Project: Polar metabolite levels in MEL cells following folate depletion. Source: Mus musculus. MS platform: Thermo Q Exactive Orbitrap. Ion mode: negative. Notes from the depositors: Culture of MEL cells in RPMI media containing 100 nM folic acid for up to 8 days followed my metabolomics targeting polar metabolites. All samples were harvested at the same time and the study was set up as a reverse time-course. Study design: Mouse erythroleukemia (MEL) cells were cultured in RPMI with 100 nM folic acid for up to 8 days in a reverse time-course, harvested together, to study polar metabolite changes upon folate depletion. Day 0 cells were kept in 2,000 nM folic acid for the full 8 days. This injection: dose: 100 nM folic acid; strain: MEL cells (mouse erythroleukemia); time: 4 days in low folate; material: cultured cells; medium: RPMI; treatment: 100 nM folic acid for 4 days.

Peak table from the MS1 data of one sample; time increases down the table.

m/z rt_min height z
282.888 19.69 1.7e5 -
444.782 19.69 8.0e4 -
522.730 19.69 7.5e4 -
702.637 19.69 6.9e4 -
306.869 19.69 6.7e4 -
862.533 19.69 5.3e4 -
74.994 19.69 3.5e4 -
325.847 19.69 3.3e4 -
602.678 19.71 2.3e5 -
536.705 19.71 2.2e5 -
442.784 19.71 2.1e5 -
724.619 19.71 1.0e5 -
604.676 19.71 9.5e4 -
380.824 19.71 8.3e4 -
321.848 19.71 6.9e4 -
116.953 19.71 6.6e4 -
484.736 19.71 6.5e4 -
406.826 19.71 5.0e4 -
658.646 19.71 4.7e4 -
704.636 19.71 4.5e4 -
141.067 19.71 3.1e4 -
580.697 19.74 2.5e5 -
285.855 19.74 1.2e5 -
740.593 19.74 1.1e5 -
238.898 19.74 9.8e4 -
236.919 19.74 9.0e4 -
376.812 19.74 8.7e4 -
203.909 19.74 6.0e4 -
542.739 19.74 5.8e4 -
341.822 19.74 5.7e4 -
840.552 19.74 4.8e4 -
682.654 19.74 4.6e4 -
742.591 19.74 4.2e4 -
320.837 19.74 3.9e4 -
151.052 19.74 3.7e4 -
322.842 19.76 3.3e5 -
618.654 19.76 2.6e5 -
116.955 19.76 2.4e5 -
98.949 19.76 1.8e5 -
538.704 19.76 1.1e5 -
160.943 19.76 9.4e4 -
374.832 19.76 7.8e4 -
224.884 19.76 7.6e4 -
220.879 19.76 6.0e4 -
858.524 19.76 5.3e4 -
217.920 19.76 5.3e4 -
346.823 19.76 4.8e4 -
422.799 19.79 2.1e5 -
116.956 19.79 1.3e5 -
362.797 19.79 1.1e5 -
718.611 19.79 9.8e4 -
894.481 19.79 9.4e4 -
500.709 19.79 9.4e4 -
116.929 19.79 9.1e4 -
188.903 19.79 7.9e4 -
100.965 19.79 6.9e4 -
504.783 19.79 5.9e4 -
577.691 19.79 5.2e4 -
972.457 19.79 4.4e4 -
636.626 19.81 2.2e5 -
222.892 19.81 2.0e5 -
582.695 19.81 1.2e5 -
620.652 19.81 1.1e5 -
174.925 19.81 9.8e4 -
97.984 19.81 9.7e4 -
141.974 19.81 9.3e4 -
382.845 19.81 8.9e4 -
620.716 19.81 8.6e4 -
522.755 19.81 8.6e4 -
878.506 19.81 7.9e4 -
796.587 19.81 7.8e4 -
660.670 19.81 7.5e4 -
680.656 19.81 7.3e4 -
690.595 19.81 7.1e4 -
720.609 19.81 6.0e4 -
676.620 19.81 6.0e4 -
896.479 19.81 5.2e4 -
173.010 19.81 5.0e4 -
556.677 19.81 4.8e4 -
182.911 19.81 4.5e4 -
596.670 19.83 5.2e5 1
177.932 19.83 4.2e5 -
460.755 19.83 2.2e5 -
293.832 19.83 1.7e5 -
236.872 19.83 1.7e5 -
239.863 19.83 1.7e5 -
520.757 19.83 1.7e5 -
554.679 19.83 1.6e5 -
696.629 19.83 1.5e5 1
772.543 19.83 1.3e5 -
392.786 19.83 1.3e5 -
280.851 19.83 1.2e5 -
240.864 19.83 1.0e5 -
560.713 19.83 1.0e5 -
318.865 19.83 9.7e4 -
756.569 19.83 9.6e4 -
834.542 19.83 9.3e4 -
434.796 19.83 8.6e4 -
236.878 19.83 8.2e4 -
194.908 19.83 8.2e4 -
818.568 19.83 6.5e4 -
390.806 19.83 6.5e4 -
856.524 19.83 6.4e4 -
202.902 19.83 6.4e4 -
638.624 19.83 5.7e4 -
310.839 19.83 5.5e4 -
90.936 19.83 5.3e4 -
452.765 19.83 4.6e4 -
218.920 19.83 4.1e4 -
820.567 19.83 3.9e4 -
108.046 19.83 3.8e4 -
535.699 19.83 3.8e4 -
238.876 19.83 3.6e4 -
258.927 19.83 3.6e4 -
476.729 19.86 4.7e5 -
634.628 19.86 3.6e5 -
538.729 19.86 2.7e5 -
337.822 19.86 2.7e5 -
552.679 19.86 2.6e5 -
242.896 19.86 2.5e5 -
360.863 19.86 1.5e5 -
676.646 19.86 1.5e5 -
638.689 19.86 1.2e5 -
736.584 19.86 1.2e5 -
874.498 19.86 1.2e5 -
774.540 19.86 9.9e4 -
357.796 19.86 8.2e4 -
377.776 19.86 6.6e4 -
578.687 19.86 6.6e4 -
540.727 19.86 6.6e4 -
513.690 19.86 6.5e4 -
236.764 19.86 5.5e4 -
233.155 19.86 4.5e4 -
418.822 19.86 3.9e4 -
758.631 19.86 3.7e4 -
423.768 19.86 3.7e4 -
196.927 19.88 3.0e5 -
674.648 19.88 2.4e5 -
636.690 19.88 2.3e5 -
114.981 19.88 2.1e5 -
734.585 19.88 1.7e5 -
558.714 19.88 1.5e5 -
158.971 19.88 1.4e5 -
340.831 19.88 1.3e5 -
570.652 19.88 1.3e5 -
115.976 19.88 1.3e5 -
658.672 19.88 1.2e5 -
194.950 19.88 1.2e5 -
418.764 19.88 1.1e5 -
788.516 19.88 8.9e4 -
252.893 19.88 8.0e4 -
836.542 19.88 6.9e4 -
598.733 19.88 6.9e4 -
600.666 19.88 6.6e4 -
132.937 19.88 6.2e4 -
408.762 19.88 5.0e4 -
798.586 19.88 4.9e4 -
572.650 19.88 4.4e4 -
499.714 19.88 3.5e4 -
645.643 19.88 3.2e4 -
650.601 19.91 3.0e5 1
378.770 19.91 2.2e5 -
516.683 19.91 1.5e5 -
334.839 19.91 1.3e5 -
498.776 19.91 1.3e5 -
158.912 19.91 9.7e4 -
888.473 19.91 9.2e4 -
616.642 19.91 8.7e4 -
910.454 19.91 8.5e4 -
370.806 19.91 7.6e4 -
270.849 19.91 7.5e4 -
236.846 19.91 7.3e4 -
812.561 19.91 6.8e4 -
586.679 19.91 6.0e4 -
472.752 19.91 5.9e4 -
524.709 19.91 5.8e4 -
161.004 19.91 3.8e4 -
120.962 19.91 3.7e4 -
854.516 19.91 3.6e4 -
236.984 19.91 2.9e4 -
536.731 19.93 5.5e5 -
118.964 19.93 3.8e5 -
574.688 19.93 3.3e5 1
199.909 19.93 3.1e5 -
314.852 19.93 2.4e5 -
301.829 19.93 2.2e5 -
712.603 19.93 2.1e5 1
568.655 19.93 2.0e5 -
256.871 19.93 1.5e5 -
150.960 19.93 1.1e5 -
434.737 19.93 1.1e5 -
478.728 19.93 1.1e5 -
872.499 19.93 1.0e5 -
790.514 19.93 9.3e4 -
890.471 19.93 7.1e4 -
654.598 19.93 6.4e4 -
716.602 19.93 6.2e4 -
692.593 19.93 5.7e4 -
926.427 19.93 5.6e4 -
678.646 19.93 5.5e4 -
119.961 19.93 5.4e4 -
674.620 19.93 5.2e4 -
534.710 19.93 5.1e4 -
706.569 19.93 5.1e4 -
754.559 19.93 4.9e4 -
74.974 19.93 4.7e4 -
622.715 19.93 4.6e4 -
210.882 19.93 4.3e4 -
214.937 19.93 4.3e4 -
116.969 19.93 4.3e4 -
302.858 19.93 4.0e4 -
258.885 19.93 2.8e4 -
158.938 19.93 2.8e4 -
240.858 19.95 5.5e5 -
300.860 19.95 3.6e5 -
232.906 19.95 3.3e5 -
98.949 19.95 2.1e5 -
200.910 19.95 1.7e5 -
254.864 19.95 1.5e5 -
396.798 19.95 1.5e5 -
156.920 19.95 1.4e5 -
440.771 19.95 1.4e5 -
750.561 19.95 1.3e5 -
752.559 19.95 1.3e5 -
202.919 19.95 1.2e5 -
154.922 19.95 1.2e5 -
160.943 19.95 1.2e5 -
150.947 19.95 1.1e5 -
154.909 19.95 1.0e5 -
850.518 19.95 9.3e4 -
852.517 19.95 8.4e4 -
198.916 19.95 8.1e4 -
179.930 19.95 7.9e4 -
154.921 19.95 7.5e4 -
303.827 19.95 7.4e4 -
439.777 19.95 6.0e4 -
585.679 19.95 5.6e4 -
774.605 19.95 5.5e4 -
234.904 19.95 5.3e4 -
394.784 19.95 5.1e4 -
244.894 19.95 4.6e4 -
990.430 19.95 3.5e4 -
708.568 19.95 3.5e4 -
156.940 19.98 1.5e5 -
160.957 19.98 1.3e5 -
116.917 19.98 6.5e4 -
194.937 19.98 6.1e4 -
201.907 19.98 5.6e4 -
525.707 19.98 4.9e4 -
500.774 19.98 4.8e4 -
392.776 19.98 4.7e4 -
534.752 19.98 4.7e4 -
159.966 19.98 4.5e4 -
636.655 19.98 3.8e4 -
518.736 19.98 2.6e4 -
277.145 19.98 2.5e4 -
218.915 20.00 2.3e5 -
116.993 20.00 8.9e4 -
238.885 20.00 7.8e4 -
198.896 20.00 7.7e4 -
814.560 20.00 5.8e4 -
198.924 20.00 5.5e4 -
336.836 20.00 5.0e4 -
856.523 20.00 2.8e4 -
116.956 20.03 2.8e5 -
117.955 20.03 1.0e5 -
299.866 20.03 7.3e4 -
912.452 20.03 7.3e4 -
116.928 20.03 6.9e4 -
134.047 20.03 6.3e4 -
232.893 20.03 4.9e4 -
736.648 20.03 3.4e4 -
422.778 20.03 2.4e4 -
140.940 20.05 2.4e5 -
294.853 20.05 6.5e4 -
712.573 20.05 4.8e4 -
376.800 20.05 4.1e4 -
116.994 20.07 8.5e4 -
316.850 20.07 5.1e4 -
117.003 20.07 5.0e4 -
116.946 20.07 2.9e4 -
276.896 20.10 7.0e4 -
240.884 20.10 3.1e4 -
203.909 20.10 2.8e4 -
458.799 20.10 2.6e4 -
176.939 20.12 6.0e4 -
116.918 20.12 4.4e4 -
266.893 20.12 2.8e4 -
161.958 20.15 3.8e4 -
168.903 20.15 2.5e4 -
120.973 20.17 4.3e5 -
116.929 20.17 6.1e4 -
210.927 20.20 8.8e4 -
190.036 20.20 5.5e4 -
174.916 20.20 2.6e4 -
95.986 20.22 5.2e5 -
134.048 20.22 7.1e4 -
110.025 20.25 2.8e5 -
172.918 20.25 2.4e5 -
99.009 20.25 1.7e5 -
147.030 20.25 1.5e5 -
89.025 20.27 5.2e5 -
96.978 20.30 1.1e5 -
134.048 20.32 6.7e4 -
101.025 20.40 2.7e5 -
161.945 20.40 3.8e4 -
94.984 20.40 3.1e4 -
128.036 20.42 3.2e5 -
520.732 20.42 2.5e4 -
90.972 20.45 2.4e5 -
602.679 20.45 3.0e4 -
464.765 20.47 6.6e4 -
129.020 20.52 3.0e5 -
134.048 20.52 5.0e4 -
162.941 20.57 3.5e4 -
382.820 20.60 7.2e4 -
448.791 20.62 4.7e4 -
122.968 20.65 1.7e5 -
326.853 20.67 1.1e5 -
360.828 20.67 2.7e4 -
120.973 20.70 3.4e5 -
128.036 20.70 3.2e5 -
116.929 20.70 2.3e5 -
101.025 20.75 2.7e5 -
110.025 20.77 2.7e5 -
95.980 20.77 1.3e5 -
122.968 20.85 1.8e5 -
111.009 20.90 2.2e5 -
